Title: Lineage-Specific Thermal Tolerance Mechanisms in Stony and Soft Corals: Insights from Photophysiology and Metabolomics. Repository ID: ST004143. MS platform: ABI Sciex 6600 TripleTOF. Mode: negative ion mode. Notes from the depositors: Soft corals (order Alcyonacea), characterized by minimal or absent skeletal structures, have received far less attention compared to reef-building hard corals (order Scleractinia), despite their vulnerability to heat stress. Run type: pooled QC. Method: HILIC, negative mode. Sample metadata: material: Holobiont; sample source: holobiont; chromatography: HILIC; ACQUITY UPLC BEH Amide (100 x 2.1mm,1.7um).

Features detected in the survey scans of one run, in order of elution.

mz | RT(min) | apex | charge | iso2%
99.925 | 0.02 | 1.7e4 | - | -
239.061 | 0.09 | 2.3e3 | - | -
75.962 | 0.20 | 2.4e3 | - | -
289.084 | 0.22 | 1.0e4 | 1 | -
486.872 | 0.25 | 3.3e3 | - | -
94.980 | 0.29 | 1.6e4 | - | -
409.103 | 0.30 | 1.1e4 | - | -
384.938 | 0.35 | 2.7e4 | 2 | -
385.937 | 0.35 | 2.3e4 | - | -
383.940 | 0.35 | 2.3e4 | - | -
409.928 | 0.35 | 1.7e4 | - | -
114.935 | 0.35 | 1.2e4 | - | -
213.055 | 0.35 | 1.2e4 | - | -
652.955 | 0.35 | 1.2e4 | - | -
416.885 | 0.35 | 1.1e4 | - | -
410.925 | 0.35 | 9.1e3 | - | -
420.977 | 0.35 | 9.0e3 | - | -
395.904 | 0.35 | 8.9e3 | - | -
350.124 | 0.35 | 3.3e3 | - | -
374.968 | 0.36 | 3.2e4 | - | -
436.960 | 0.36 | 3.1e4 | - | -
373.969 | 0.36 | 3.0e4 | 2 | -
415.887 | 0.36 | 2.7e4 | - | -
391.949 | 0.36 | 2.6e4 | - | -
437.959 | 0.36 | 2.3e4 | - | -
367.960 | 0.36 | 2.3e4 | - | -
390.949 | 0.36 | 2.3e4 | - | -
408.929 | 0.36 | 2.2e4 | - | -
366.960 | 0.36 | 2.2e4 | - | -
435.961 | 0.36 | 1.9e4 | - | -
392.947 | 0.36 | 1.8e4 | - | -
419.979 | 0.36 | 1.7e4 | - | -
375.967 | 0.36 | 1.7e4 | - | -
403.000 | 0.36 | 1.5e4 | - | -
418.980 | 0.36 | 1.4e4 | - | -
339.085 | 0.36 | 1.3e4 | - | -
654.953 | 0.36 | 1.3e4 | - | -
407.930 | 0.36 | 1.3e4 | - | -
402.001 | 0.36 | 1.2e4 | - | -
386.936 | 0.36 | 1.2e4 | - | -
